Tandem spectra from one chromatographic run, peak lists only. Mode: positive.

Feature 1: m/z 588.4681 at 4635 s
142.1243:100 128.1085:86 178.9977:67 535.4277:64 566.5677:61 230.7556:57 104.0594:52

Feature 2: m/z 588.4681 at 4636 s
142.0996:100 570.3341:55 571.5444:46 553.6096:26 554.7831:23 579.3387:22 283.3294:19 506.5267:17 255.2493:14 430.4889:11 530.6265:11 324.3582:11 552.3885:11 378.9165:10 309.2844:10 532.5900:10 128.1275:9 547.5779:9 292.0905:8 448.6628:8 331.2845:8 346.3026:7 307.8324:7 321.1255:7 444.6870:7 279.2508:7 389.2892:7 535.9443:7 197.0026:7 572.3840:7 133.1139:6 544.7955:6 330.1316:6 371.2783:6 546.3710:6 490.7507:6

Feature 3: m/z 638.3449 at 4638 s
582.2611:100 621.2305:24 581.2870:14 583.2028:4 619.9434:4 526.2198:2

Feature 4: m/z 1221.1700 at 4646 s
919.9019:100 918.9520:56 917.9652:10 891.9415:5 969.8247:3 947.9797:3 946.9608:2

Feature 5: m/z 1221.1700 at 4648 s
919.8947:100 918.9124:58 917.9012:11 891.9821:4 969.7983:4 947.9856:3 920.9662:2 947.0155:2

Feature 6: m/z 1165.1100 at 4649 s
863.8090:100 891.9443:79 862.8427:69 890.7676:45 861.9241:12 918.8566:7 919.9796:7 1147.4178:7 1146.0543:6 1105.1017:4 1107.4515:3 1104.4585:2 1148.3616:2 893.4341:2 1017.2682:2

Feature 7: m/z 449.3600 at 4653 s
290.1999:100 291.1176:85 141.0748:71 142.0772:49 289.1757:40 309.1983:33 85.0618:32 308.2531:25 99.1328:23 431.4240:21 100.0966:12 86.1186:12 143.0999:11 149.0834:10 432.3216:8 307.2303:7 389.1161:5 391.3701:4 399.2348:4 351.0266:4 430.3870:4 405.4104:4 150.0548:3 433.1775:3 413.3732:2 306.2573:2

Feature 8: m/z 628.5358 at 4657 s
452.9771:100 344.1977:80 390.4793:71 131.0193:70 240.2484:66 456.7788:66 613.6388:64 407.2424:62 105.0185:58 580.1117:56 104.1052:55 408.4420:55 624.6442:51

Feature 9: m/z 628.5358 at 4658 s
611.5016:100 610.6329:59 569.4839:26 355.2605:21 505.4678:20 467.5493:16 415.3061:16 551.6483:14 309.2487:14 573.5241:13 530.4189:13 612.4909:13 568.3740:11 596.9688:11 570.5167:11 253.2029:11 495.5641:11 593.4229:11 487.4806:11 442.8101:11 440.4417:11 599.5732:11 370.3481:10 238.0168:10 371.1011:9 513.4236:9 555.3373:9 579.7786:9 243.1845:9 488.4400:9 609.4561:8 392.4435:8 381.2776:8 485.7750:7 545.7560:7 585.1055:7

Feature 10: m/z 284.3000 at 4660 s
267.2766:100 249.3113:43 158.1243:41 256.3146:26 266.1876:26 170.2095:9 248.1982:7 142.1615:7 242.2735:6 127.1604:4 177.1415:4 199.2328:4 143.0670:4 224.2166:3 223.0852:3 136.1619:3 149.1561:3 213.2463:2 168.1701:2 228.2769:2 225.2690:2

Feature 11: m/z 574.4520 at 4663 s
557.4526:100 127.9901:89 556.4283:66 514.3900:32 447.4642:30 516.3605:18 433.3081:16 276.0862:14 500.3981:13 499.3593:11 228.8338:11 461.3074:10 533.4766:9 284.0869:8 497.2282:8 539.3078:8 400.0378:8 341.4235:8 142.0224:8 494.2671:7 169.0085:7 390.2697:7 238.2636:7 249.2836:6 247.1629:6 540.5546:6 478.4946:6 227.8533:6 463.4154:5 274.9967:5 558.3609:5 469.2825:5 313.2463:5 387.4315:5 518.3696:5 446.6616:5

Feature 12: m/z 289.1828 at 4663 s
172.9732:100 174.9162:80 229.0363:17 106.0872:13 144.9416:12 116.9104:12 121.0297:12 125.0009:9 190.9833:8 174.9715:8 162.9747:6 224.9659:6 173.9740:6 98.9855:6 271.1699:5 132.9064:4 164.9068:4 231.2292:4 98.8696:4 110.9525:4

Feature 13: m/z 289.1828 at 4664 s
229.0578:100 271.2249:87 230.1018:34 231.1315:22 272.1677:22 228.1988:19 163.1423:16 211.2427:16 188.9436:15 215.2098:13 233.2903:12 253.2499:11 149.1622:10 123.1619:9 130.0192:9 157.9803:9 146.9955:8 243.2028:7 227.1629:7 208.0915:6 172.8320:5 88.0697:5 187.0751:5 225.1007:5 137.8798:5 212.9108:5 254.0473:5 177.1143:4 273.2117:4 159.0666:4 203.2249:4

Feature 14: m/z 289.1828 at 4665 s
271.1863:100 229.1116:43 253.2188:32 243.1941:27 272.2426:25 219.1904:23 230.0702:22 207.0555:19 163.1627:13 225.1340:13 261.2711:12 157.1315:11 228.2790:11 153.0650:11 273.1230:10 188.9915:10 205.2574:10 186.1100:8 231.8987:8 135.1550:7 227.1739:6 161.2074:5 231.1013:5 193.1400:5 164.0836:4 121.0513:4 191.2044:4 155.1544:2

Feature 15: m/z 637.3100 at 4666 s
581.2486:100 637.3111:38 525.1847:17 393.0897:5

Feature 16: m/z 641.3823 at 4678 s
194.9267:100 623.8668:52 624.6648:23 607.6146:22 605.3197:15 622.8365:14 545.5897:12 529.6340:11 541.3208:9 542.6216:8 585.5526:8 515.3295:8 373.4420:7 345.0786:7 473.4123:7 583.2601:6 431.4600:6 568.0551:6 419.1521:6 388.3360:6 557.8439:6 487.5792:6 219.1107:6 413.5028:6 405.3692:5 171.0422:5 570.6942:5 467.5276:5 489.3734:5 207.2227:5 351.3941:5 377.2514:4 389.9812:4 599.3762:4 396.2487:4 598.6594:4

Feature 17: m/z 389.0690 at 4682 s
371.2032:100 372.2720:47 347.3087:20 329.2758:19 343.3441:18 345.3962:16 370.3073:14 279.2559:13 331.2214:12 361.2985:11 203.0516:11 333.6942:10 316.3098:10 346.1827:8 380.1508:7 363.7194:7 137.1487:6 149.0696:6 219.1880:5 285.2610:5 278.1930:5 301.3746:5 273.2901:5 104.1367:5 255.1764:4 277.1334:4 263.2240:4 195.1213:4 182.0285:4 207.0800:4 161.1110:4 257.1397:4 311.2146:3 167.1047:3 279.8670:3 293.0694:3

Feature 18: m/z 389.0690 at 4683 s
371.2541:100 372.2852:84 328.9362:15 171.0576:13 289.1950:11 347.1964:9 354.2336:9 238.0565:9 133.0879:8 353.2671:8 288.1577:8 333.2725:8 261.2961:8 167.0638:7 266.1730:6 332.2310:6 281.0938:6 277.2716:6 374.2217:5 273.2664:5 149.0244:5 139.1277:5 225.0901:4 129.1639:4 239.2493:4 83.0242:3 307.3423:3 138.0856:3 187.0359:3 209.2361:3 227.2195:3 359.1010:3 111.0816:2 356.3440:2 121.0559:2 361.2564:2

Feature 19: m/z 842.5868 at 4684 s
824.8934:100 825.7893:66 823.7805:64 765.6042:24 657.5828:23 782.8110:21 672.4193:16 791.7108:16 784.6636:15 813.5873:15 604.3167:15 585.5302:13 474.5443:13 772.1082:12 596.0017:12 703.3701:12 395.2674:11 598.4861:11 311.2321:10 653.7272:10 641.6453:10 795.7687:10 624.3318:10 717.7092:9 649.3406:9 561.9717:9 537.4908:9 573.7980:8 679.8368:8 399.4424:8 467.2753:8 796.8906:7 833.5106:7 552.6541:7 558.4969:7 599.7087:7

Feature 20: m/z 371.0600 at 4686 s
195.0381:100 329.0105:14 116.9692:13 310.9999:11 268.9525:8 371.0579:8 353.0475:5 159.0167:3 118.9849:2

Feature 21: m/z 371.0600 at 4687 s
328.9934:100 259.1644:31 355.0594:23 195.0148:22 353.0359:17 129.0169:10 295.0631:9 310.9888:8 147.0638:8 241.1150:7 203.1758:3 268.9388:3 329.8226:2

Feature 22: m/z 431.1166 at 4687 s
98.9852:100 208.9554:25 316.9281:15 413.0797:11 210.9518:10 361.0285:8 195.0369:5 345.7915:3 283.9479:3 293.6927:3 361.1978:2 99.9419:2

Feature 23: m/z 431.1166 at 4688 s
320.9104:100 237.0437:86 413.3622:54 318.8871:52 412.6587:31 375.2013:28 343.0857:27 414.1927:16 371.1251:11 208.9600:10 373.8664:8 307.1912:8 287.2262:8 372.1217:8 397.4718:6 395.2030:5 125.0667:5 312.3409:5 361.3822:5 277.2733:4 293.1057:4 249.2116:4 341.9398:4 210.9250:4 173.1577:3 289.3092:3 262.2249:3 137.1353:3 304.1053:3 403.2873:3 235.2010:3 327.3935:3 146.0594:3 274.0746:3 321.7778:3 273.2058:2

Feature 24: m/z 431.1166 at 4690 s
320.9943:100 237.0512:88 413.3275:61 318.8482:57 375.2587:28 311.2861:23 343.1351:21 208.8943:11 371.2999:11 283.1307:9 395.3830:9 414.1552:9 373.2958:8 210.9983:8 320.1275:7 149.0544:7 321.9687:6 359.2594:5 386.1237:5 339.3328:5 99.1331:5 195.0240:5 342.1125:4 397.4333:4 418.1172:4 389.3931:3 164.9316:3 357.3516:3 306.9920:3 302.0847:3 329.1736:3 189.0629:3 334.0872:3 222.0776:2 263.1146:2 341.0135:2

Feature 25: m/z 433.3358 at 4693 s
275.0707:100 289.0878:85 141.1028:70 127.0612:54 320.9201:40 293.1929:28 148.9026:28 307.2381:24 322.9549:23 99.1304:22 433.3330:15 416.3121:10 415.3436:10 319.0088:8 377.0934:6 208.9419:4 397.2833:3 210.9726:3 279.0881:3 391.3619:2 245.0604:2

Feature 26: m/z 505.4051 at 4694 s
488.3699:100 487.5048:65 489.4754:22 447.2672:17 455.6674:16 446.2499:13 283.2785:13 464.0786:12 263.3076:11 227.1638:11 363.2430:10 470.4225:10 427.4510:9 219.1221:9 285.2034:8 445.5016:7 410.0953:7 221.1779:7 459.3980:7 151.1396:7 281.1089:7 142.1594:6 407.7579:6 389.4137:6 335.2587:6 237.2957:6 223.0781:6 443.4779:6 347.3270:6 235.2304:6 309.3479:5 428.4348:5 345.2656:5 237.9095:5 409.4411:5 435.4104:5

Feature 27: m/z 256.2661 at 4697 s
238.2076:100 239.1281:35 196.2165:33 180.0033:26 214.1273:19 210.1396:17 220.2192:11 211.2261:9 240.1831:8 221.2016:7 197.1259:7 156.1471:7 168.0448:7 166.9601:6 100.1299:6 183.1481:5 158.2078:4 172.1790:4 226.1558:4 123.1360:4 152.0594:4 215.1472:3 122.0627:3 212.1757:3

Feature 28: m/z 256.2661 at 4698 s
238.1395:100 228.2828:98 239.1081:58 180.0112:44 196.1783:36 214.0383:32 88.0912:28 224.1722:22 178.1606:21 168.1691:17 142.1503:14 181.1619:13 211.2296:13 221.1096:10 116.1503:10 123.1542:9 119.1029:8 236.7481:8 112.0561:7 149.0899:7 82.0721:7 114.1000:6 172.1964:6 213.0920:6 85.0332:5 110.1359:5 206.1519:5 197.1873:4 84.0825:4 144.1494:4 222.8526:3 202.2513:3

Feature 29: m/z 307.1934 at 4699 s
148.9629:100 289.1564:56 167.0693:37 141.1480:14 290.1789:10 179.0445:9 251.1887:7 173.0897:7 269.3277:5 209.0117:5 232.9827:4 205.1751:4 247.2051:3 280.0792:3 265.2243:3 195.0584:2 252.1768:2 109.0406:2

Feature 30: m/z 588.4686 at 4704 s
570.5728:100 571.6599:100 142.1529:93 530.4586:45 553.5010:42 448.2864:30 544.3468:28 579.3558:25 195.1139:23 561.5472:22 489.2591:22 459.2843:22 461.3557:16 543.2076:16 398.2876:15 217.1440:15 268.1438:15 369.3295:14 495.6765:14 128.1001:14 529.1204:14 327.2235:14 235.1339:13 527.5739:13 554.7570:12 539.1215:12 515.5208:11 471.5239:10 552.4572:10 580.8228:10 371.2267:9 524.8216:9 355.3716:9 141.1164:9 298.3348:9 558.4315:8

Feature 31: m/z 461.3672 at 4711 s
289.1210:100 303.0749:98 141.0824:82 155.1128:55 99.0872:45 307.2388:44 321.2140:38 85.0918:31 288.2336:11 148.9885:9 443.3370:7 301.8427:6 113.1017:6 97.1192:4 444.2971:3 419.1441:3 307.9870:3 410.9525:3 427.3709:2 401.2792:2

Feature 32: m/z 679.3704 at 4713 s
661.7143:100 662.5391:96 637.5740:45 660.9890:42 491.6788:21 567.4825:18 423.2960:18 541.3070:17 621.5526:17 281.1154:15 633.4554:15 327.2548:14 425.4651:13 623.6821:13 399.2996:12 635.6317:12 571.5829:11 466.3988:11 330.3391:11 519.5373:10 419.3581:10 398.3051:10 513.9674:10 553.5746:10 615.7015:10 494.6526:10 622.3636:9 427.0622:9 471.5335:9 569.6602:9 605.5718:8 237.1201:8 483.7041:8 645.6016:8 543.7926:8 403.2600:7

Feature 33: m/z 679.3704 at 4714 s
662.4440:100 661.4054:92 471.3927:23 645.6479:15 634.4559:15 670.1102:14 525.4404:14 585.1187:13 618.4852:12 656.5894:11 605.5401:11 555.5333:10 619.2814:10 273.2660:10 632.5866:10 531.2443:9 637.7679:9 613.5963:9 543.5049:8 255.3173:8 539.7674:8 643.4885:8 607.3560:7 553.5604:7 375.3099:7 623.6725:7 359.3876:7 248.0967:6 409.2449:6 491.4403:6 470.1387:6 243.1686:6 441.3946:6 305.3268:6 652.6252:6 263.1376:5

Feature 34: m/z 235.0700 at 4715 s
193.0222:100 157.0007:39 235.0698:26 175.0116:7 132.9641:7 108.9276:5 128.9691:4 130.9847:3 116.9689:2

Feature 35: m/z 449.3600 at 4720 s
291.2128:100 290.1597:74 141.0757:60 142.0884:52 309.2649:35 289.2617:30 308.2586:25 431.3810:23 143.1503:14 86.1005:11 149.0577:7 430.6686:6 432.4508:5 389.2633:5 149.9653:5 307.2842:4 405.3122:4 413.4959:4 393.2400:4 151.1182:3 404.1225:3 261.1823:3 365.2062:3 345.2285:3 83.0885:3 403.2809:2 391.2889:2

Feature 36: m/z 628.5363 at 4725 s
611.5328:100 610.4897:46 355.2399:19 593.6783:15 377.3637:12 612.3946:10 533.7708:9 570.4813:8 551.5048:8 619.5109:7 522.8701:7 424.9736:7 510.1044:7 499.4317:7 587.0198:6 594.5631:6 523.6375:6 373.2845:6 535.1100:5 344.2441:5 341.4220:5 511.0215:5 405.1068:5 214.0911:5 283.3453:5 592.5277:5 460.7735:5 193.9696:5 383.2751:5 513.3236:5 313.0926:4 442.3635:4 541.2832:4 347.2731:4 579.7692:4 601.3320:4

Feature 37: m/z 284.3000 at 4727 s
267.2456:100 249.2619:58 158.1207:46 256.2130:34 266.2627:27 247.3042:12 248.2885:8 224.1522:7 242.1822:5 222.9012:3 252.2762:3 163.1644:3 111.1491:3 123.1469:3 143.0906:3 186.1525:3 268.2056:3 95.0990:3 128.1178:3 135.1257:3 170.1765:3 129.1621:3 240.2480:3 167.1438:3 137.1326:2 133.1259:2 125.1347:2 199.1791:2 165.1281:2 186.9952:2 214.0413:2 185.0041:2

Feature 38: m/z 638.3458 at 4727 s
582.2516:100 526.1890:23 581.2508:12 393.0903:10 525.1849:8 394.0927:7 337.0273:2 389.7842:2 466.6690:2

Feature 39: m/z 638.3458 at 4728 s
582.2841:100 621.4359:19 581.2962:18 583.2670:8 620.5760:6 578.6050:3

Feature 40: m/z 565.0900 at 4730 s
509.2650:100 371.1781:51 547.6199:25 281.2707:18 335.2605:15 548.3849:12 546.4578:10 271.2356:9 505.4207:7 453.2189:7 279.0908:7 327.3263:5 282.3190:5 310.2451:4 480.5201:4 195.0515:3 377.3140:3 531.4358:3 215.1961:3 245.1752:3 439.4229:3 379.4604:3 343.2847:3 280.1367:3 522.6257:3 325.3090:3 493.5310:3 492.5620:2 259.1342:2 507.2039:2 295.3462:2 429.3991:2

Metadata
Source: Mus musculus
MS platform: LTQ Orbitrap Velos
Preparation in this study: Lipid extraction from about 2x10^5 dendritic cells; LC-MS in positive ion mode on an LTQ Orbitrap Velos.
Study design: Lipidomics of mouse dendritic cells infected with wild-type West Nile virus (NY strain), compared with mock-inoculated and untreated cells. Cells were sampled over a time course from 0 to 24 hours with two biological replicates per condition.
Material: dendritic cells
Method: lipidomics, positive mode, LTQ Orbitrap Velos
Treatment: West Nile virus wild type (WNV-NY)
Time: 4 h
Study: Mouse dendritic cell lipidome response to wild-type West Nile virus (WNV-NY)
